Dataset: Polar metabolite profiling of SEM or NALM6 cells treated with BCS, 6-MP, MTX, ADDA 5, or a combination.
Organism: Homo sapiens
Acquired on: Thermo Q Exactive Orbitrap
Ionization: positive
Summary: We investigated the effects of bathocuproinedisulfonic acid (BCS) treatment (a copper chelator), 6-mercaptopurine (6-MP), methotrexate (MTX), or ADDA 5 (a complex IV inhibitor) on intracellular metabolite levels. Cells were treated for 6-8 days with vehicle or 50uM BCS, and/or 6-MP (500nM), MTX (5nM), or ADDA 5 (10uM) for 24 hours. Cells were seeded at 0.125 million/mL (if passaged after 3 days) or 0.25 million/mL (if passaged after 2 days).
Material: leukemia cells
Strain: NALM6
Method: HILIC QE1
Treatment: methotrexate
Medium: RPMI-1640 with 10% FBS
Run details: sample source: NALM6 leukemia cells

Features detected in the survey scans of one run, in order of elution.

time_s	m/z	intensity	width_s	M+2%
28	211.078	6.0e4	19	-
28	250.143	5.3e4	11	-
28	370.331	5.2e4	22	-
28	169.133	5.0e4	9	-
28	76.058	4.9e4	15	-
29	360.238	8.0e4	18	-
29	181.158	7.3e4	14	-
29	572.285	6.2e4	9	-
29	220.169	5.9e4	18	-
29	449.366	5.6e4	25	-
29	425.409	5.2e4	12	-
29	413.392	4.8e4	7	-
31	278.247	1.3e5	13	-
31	170.081	7.1e4	18	-
31	255.124	6.8e4	10	-
37	76.039	6.4e5	9	-
37	178.108	5.7e5	51	-
37	124.072	2.4e5	7	-
37	91.050	1.7e5	28	-
37	154.990	1.2e5	27	-
37	170.096	7.4e4	21	-
38	105.066	9.7e4	9	-
38	171.076	7.7e4	39	-
40	196.119	7.3e5	48	-
40	124.077	4.6e5	32	-
40	195.135	1.6e5	28	-
40	166.050	6.1e4	27	-
41	132.076	8.0e4	58	-
41	92.034	7.3e4	15	-
43	133.060	1.7e5	15	-
43	525.280	8.6e4	27	-
43	199.082	8.6e4	38	-
43	157.072	8.4e4	10	-
43	100.075	8.0e4	33	-
43	158.056	6.8e4	24	-
44	114.055	1.7e5	28	-
44	150.066	1.0e5	6	-
44	97.039	9.0e4	13	-
44	146.092	8.9e4	19	-
44	193.108	8.0e4	16	-
44	143.045	7.1e4	24	-
44	549.231	6.9e4	12	-
44	152.070	6.7e4	21	-
46	81.045	1.0e6	72	-
46	114.066	8.1e5	59	-
46	139.073	3.0e5	42	-
46	84.055	1.6e5	64	-
46	95.060	1.4e5	7	-
46	136.050	1.1e5	64	-
46	147.076	9.9e4	33	-
46	145.060	8.8e4	52	-
46	179.045	6.4e4	10	-
46	214.089	5.8e4	21	-
47	100.039	9.1e4	21	-
47	279.101	8.2e4	29	-
47	201.098	6.4e4	12	-
47	80.166	5.9e4	12	-
47	184.071	4.7e4	10	-
49	152.016	1.6e5	54	-
50	124.123	5.7e5	27	-
50	161.082	2.6e5	37	-
50	180.096	1.1e5	51	-
50	451.258	8.9e4	54	-
50	308.167	7.9e4	12	-
50	168.065	7.2e4	12	-
52	111.066	1.0e6	51	-
52	112.050	7.5e5	62	-
52	124.094	4.9e5	37	-
52	82.052	3.4e5	6	-
52	197.122	6.4e4	16	-
52	734.567	6.4e4	15	-
53	186.087	1.1e5	33	-
53	193.060	9.9e4	60	-
53	209.103	6.2e4	15	-
55	179.092	1.1e6	64	-
55	72.068	8.6e5	9	-
55	202.108	2.9e5	50	-
55	124.068	9.2e4	9	-
55	191.092	8.6e4	18	-
55	162.066	7.6e4	24	-
55	161.071	6.8e4	28	-
55	123.074	6.3e4	18	-
56	154.080	1.1e5	63	-
56	198.087	6.0e4	11	-
58	166.108	5.0e5	64	-
58	150.055	9.9e4	22	-
58	121.063	7.4e4	30	-
58	157.072	6.8e4	9	-
58	170.081	5.2e4	21	-
59	124.049	2.4e5	9	-
59	534.295	1.9e5	44	-
59	156.102	1.0e5	28	-
59	372.237	8.7e4	17	-
59	139.061	7.8e4	14	-
59	109.076	7.8e4	19	-
59	512.284	7.2e4	20	-
59	167.045	6.8e4	22	-
59	96.044	6.8e4	21	-
59	121.028	6.6e4	11	-
61	113.034	1.2e5	23	-
61	103.050	1.2e5	61	-
61	329.112	9.3e4	8	-
61	186.196	8.5e4	27	-
61	181.990	7.6e4	28	-
62	76.039	1.0e6	21	-
62	789.617	6.9e4	23	-
62	160.097	6.4e4	20	-
62	416.264	5.6e4	8	-
62	425.409	4.5e4	14	-
64	85.076	9.5e5	30	-
64	124.096	4.9e5	9	-
64	90.055	1.0e5	58	-
64	87.091	1.0e5	36	-
64	135.055	8.2e4	25	-
64	123.040	6.5e4	18	-
65	75.055	8.5e5	31	-
65	138.066	6.8e5	64	-
65	117.066	5.6e5	50	-
65	103.086	3.1e5	43	-
65	119.081	2.6e5	49	-
65	160.071	1.8e5	8	-
65	151.050	9.5e4	27	-
65	476.393	6.6e4	23	-
65	179.045	5.8e4	8	-
65	244.154	5.6e4	16	-
65	255.111	5.4e4	21	-
67	358.183	9.5e4	39	-
69	190.108	8.0e4	25	-
69	151.021	7.2e4	17	-
69	137.065	6.4e4	34	-
69	166.049	5.8e4	10	-
70	72.068	8.6e5	16	-
70	124.099	1.9e5	28	-
70	248.091	9.7e4	14	-
70	133.079	9.4e4	29	-
70	141.089	8.3e4	10	-
70	145.169	7.5e4	27	-
70	163.111	6.5e4	11	-
70	175.122	5.6e4	24	-
70	236.110	5.1e4	11	-
72	219.135	7.2e4	38	-
72	144.138	5.5e4	16	-
72	205.085	5.3e4	24	-
74	209.153	7.1e4	16	-
74	168.096	6.4e4	13	-
75	87.055	3.6e5	64	-
75	84.044	1.7e5	67	-
75	462.361	1.1e5	39	-
75	357.170	7.2e4	11	-
75	168.084	7.1e4	16	-
75	208.169	6.1e4	10	-
75	130.097	6.0e4	16	-
75	399.249	5.8e4	15	-
77	76.039	9.2e5	34	-
77	115.050	3.6e5	64	-
77	102.074	9.0e4	43	-
77	186.095	8.5e4	22	-
77	282.143	6.9e4	8	-
78	124.050	5.7e5	11	-
78	124.100	2.0e5	15	-
78	86.084	6.0e4	18	-
78	72.044	5.2e4	18	-
78	110.060	5.0e4	13	-
80	101.034	3.3e5	42	-
80	100.039	9.5e4	39	-
80	787.602	6.7e4	15	-
80	130.086	6.4e4	13	-
80	123.066	6.4e4	10	-
80	256.226	5.9e4	15	-
82	457.289	1.1e5	24	-
82	313.143	1.0e5	13	-
82	88.112	9.2e4	48	-
82	151.086	7.9e4	31	-
82	170.096	7.6e4	15	-
82	193.143	7.4e4	32	-
82	170.056	5.3e4	18	-
83	519.259	1.9e5	36	-
83	124.074	1.8e5	18	-
83	312.126	1.0e5	11	-
83	92.034	7.9e4	34	-
85	124.096	4.3e5	23	-
85	124.051	3.9e5	21	-
85	124.064	1.0e5	59	-
85	462.208	8.8e4	15	-
85	187.180	8.0e4	24	-
85	387.165	7.4e4	19	-
85	88.050	6.4e4	18	-
85	468.240	6.4e4	37	-
88	237.169	8.8e4	48	-
88	308.167	8.0e4	29	-
90	518.256	7.5e5	45	-
90	370.167	2.8e5	56	-
90	124.097	2.0e5	15	-
90	104.107	1.7e5	26	-
90	436.222	1.7e5	47	-
90	425.286	9.7e4	32	-
90	171.076	9.1e4	51	-
90	161.071	7.1e4	24	-
91	124.049	5.7e5	6	-
91	126.093	5.2e5	11	-
91	124.111	1.5e5	18	-
91	525.279	1.1e5	45	-
93	142.097	3.3e5	55	-
93	74.060	2.9e5	64	-
93	144.076	2.9e5	48	-
95	167.092	7.1e5	64	-
95	149.082	5.5e5	69	-
95	119.085	2.4e5	34	-
95	99.068	1.3e5	16	-
95	145.170	8.2e4	11	-
95	363.160	7.6e4	32	-
95	100.076	6.9e4	11	-
95	186.095	5.5e4	15	-
96	156.076	9.6e5	8	-
96	155.092	9.2e5	64	-
96	154.097	9.0e5	6	-
96	117.066	8.4e5	15	-
96	151.098	7.8e5	6	-
96	168.113	7.3e5	8	-
96	136.087	6.8e5	6	-
96	115.086	6.5e5	6	-
96	170.092	6.5e5	6	-
96	110.071	6.4e5	6	-
96	113.071	5.9e5	15	-
96	169.108	5.9e5	6	-
96	163.097	5.7e5	6	-
96	166.097	5.6e5	6	-
96	126.066	5.6e5	37	-
96	141.077	5.5e5	5	-
96	102.066	5.5e5	6	-
96	131.081	5.5e5	6	-
96	152.082	5.3e5	6	-
96	197.103	4.8e5	15	-
96	165.077	4.7e5	6	-
96	195.087	4.6e5	6	-
96	181.108	4.4e5	6	-
96	208.119	4.2e5	5	-
96	139.098	4.1e5	13	-
96	145.097	4.1e5	8	-
96	183.087	4.0e5	8	-
96	138.102	3.8e5	8	-
96	220.119	3.8e5	5	-
96	211.118	3.7e5	8	-
96	150.102	3.7e5	6	-
96	194.103	3.7e5	6	-
96	165.113	3.5e5	15	-
96	206.103	3.5e5	8	-
96	182.092	3.5e5	6	-
96	175.097	3.4e5	5	-
96	158.092	3.4e5	26	-
96	142.061	3.3e5	58	-
96	184.108	3.3e5	6	-
96	191.092	3.3e5	6	-
96	164.082	3.3e5	5	-
96	126.102	3.1e5	13	-
96	89.071	3.0e5	18	-
96	116.081	3.0e5	19	-
96	168.076	3.0e5	6	-
96	213.098	2.9e5	10	-
96	150.066	2.9e5	5	-
96	181.072	2.9e5	10	-
96	224.114	2.7e5	5	-
96	87.092	2.7e5	13	-
96	127.086	2.7e5	8	-
96	139.061	2.6e5	10	-
96	137.071	2.5e5	11	-
96	155.081	2.5e5	11	-
96	169.072	2.4e5	15	-
96	148.087	2.3e5	6	-
96	128.082	2.3e5	15	-
96	171.087	2.2e5	8	-
96	190.108	2.2e5	10	-
96	130.097	2.2e5	10	-
96	222.098	2.2e5	6	-
96	129.065	2.2e5	13	-
96	199.082	2.1e5	10	-
96	154.061	1.9e5	61	-
96	177.077	1.9e5	13	-
96	100.050	1.8e5	21	-
96	185.103	1.7e5	8	-
96	143.081	1.7e5	10	-
96	129.102	1.6e5	19	-
96	120.055	1.5e5	62	-
96	139.086	1.4e5	8	-
96	123.091	1.4e5	19	-
96	141.102	1.4e5	13	-
96	123.100	1.2e5	18	-
96	414.173	1.1e5	13	-
96	201.098	1.0e5	10	-
96	159.076	1.0e5	13	-
96	176.139	1.0e5	44	-
96	151.050	1.0e5	15	-
96	549.231	9.5e4	23	-
96	512.284	9.5e4	19	-
96	157.060	9.2e4	29	-
96	188.128	8.9e4	24	-
96	135.055	8.3e4	15	-
96	213.087	7.7e4	29	-
98	250.177	2.4e5	10	-
98	234.077	2.3e5	10	-
98	147.091	2.2e5	27	-
98	270.242	1.6e5	15	-
98	271.115	1.3e5	19	-
98	142.086	1.3e5	19	-
98	186.148	1.3e5	23	-
98	179.060	1.2e5	13	-
98	194.117	1.1e5	45	-
98	160.901	1.0e5	13	-
98	393.290	9.2e4	10	-
98	456.231	8.5e4	10	-
98	459.415	7.8e4	10	-
98	186.196	7.7e4	10	-
98	142.122	7.6e4	15	-
98	200.128	7.4e4	26	-
98	136.075	5.9e4	16	-
99	128.953	7.6e5	10	-
99	82.052	7.3e5	11	-
99	144.927	5.6e5	13	-
99	234.148	2.7e5	18	-
99	312.125	2.1e5	15	-
99	368.167	1.8e5	18	-
99	266.172	1.6e5	10	-
99	270.115	1.4e5	15	-
99	216.195	1.2e5	21	-
99	252.105	9.8e4	10	-
99	192.138	9.8e4	13	-
99	156.102	9.5e4	24	-
99	175.123	9.3e4	16	-
99	244.154	8.8e4	19	-
99	314.195	8.1e4	7	-
99	242.175	8.1e4	50	-
103	343.147	1.0e5	39	-
103	327.007	9.8e4	8	-
104	428.384	2.2e5	18	-
104	278.120	2.0e5	19	-
104	314.341	1.6e5	16	-
104	551.170	1.3e5	18	-
106	537.191	5.4e5	18	-
106	283.078	4.2e5	27	-
106	362.157	3.8e5	19	-
106	419.113	3.0e5	16	-
106	198.185	2.5e5	18	-
106	211.169	2.0e5	15	-
106	535.175	1.5e5	15	-
108	930.424	7.8e5	6	-
108	909.544	7.4e5	13	-
108	84.507	6.6e5	5	-
108	876.557	6.4e5	11	-
108	885.546	6.3e5	13	-
108	267.083	5.0e5	18	-
108	884.541	4.8e5	6	-
108	810.524	4.7e5	10	-
108	575.502	4.2e5	10	-
108	356.167	3.8e5	21	-
108	238.089	3.7e5	21	-
108	150.127	3.6e5	19	-
108	863.561	3.1e5	10	-
108	864.570	3.1e5	11	-
108	859.529	2.9e5	6	-
108	172.133	2.8e5	19	-
108	313.273	2.7e5	8	-
108	865.576	2.7e5	8	-
108	775.546	2.6e5	6	-
108	100.509	2.6e5	6	-
108	835.532	2.5e5	8	-
108	771.514	2.5e5	5	-
108	282.115	2.3e5	19	-
108	834.526	2.1e5	8	-
108	354.227	1.8e5	55	-
108	130.159	1.7e5	19	-
109	918.369	8.8e5	10	-
109	603.533	7.8e5	13	-
109	943.418	7.4e5	11	-
109	629.548	7.0e5	13	-
109	605.549	6.9e5	10	-
109	786.525	5.7e5	11	-
109	878.569	5.7e5	16	-
109	522.251	2.9e5	23	-
109	599.502	2.8e5	10	-
111	695.357	1.0e6	10	-
111	732.339	8.8e5	10	-
111	625.517	8.3e5	13	-
111	776.553	6.0e5	22	-
111	682.361	5.7e5	10	-
111	637.304	5.4e5	11	-
111	369.351	4.3e5	8	-
111	719.343	4.2e5	8	-
111	774.539	3.0e5	8	-
111	301.089	2.7e5	16	-
111	784.509	2.6e5	10	-
112	680.478	1.1e6	19	-
112	882.601	1.1e6	13	36
112	420.331	9.1e5	105	-
112	742.535	9.0e5	16	-
112	822.634	8.3e5	13	-
112	658.290	7.3e5	10	-
112	716.521	6.2e5	19	-
112	691.312	6.2e5	11	-
112	672.270	6.2e5	13	-
112	852.555	6.0e5	14	-
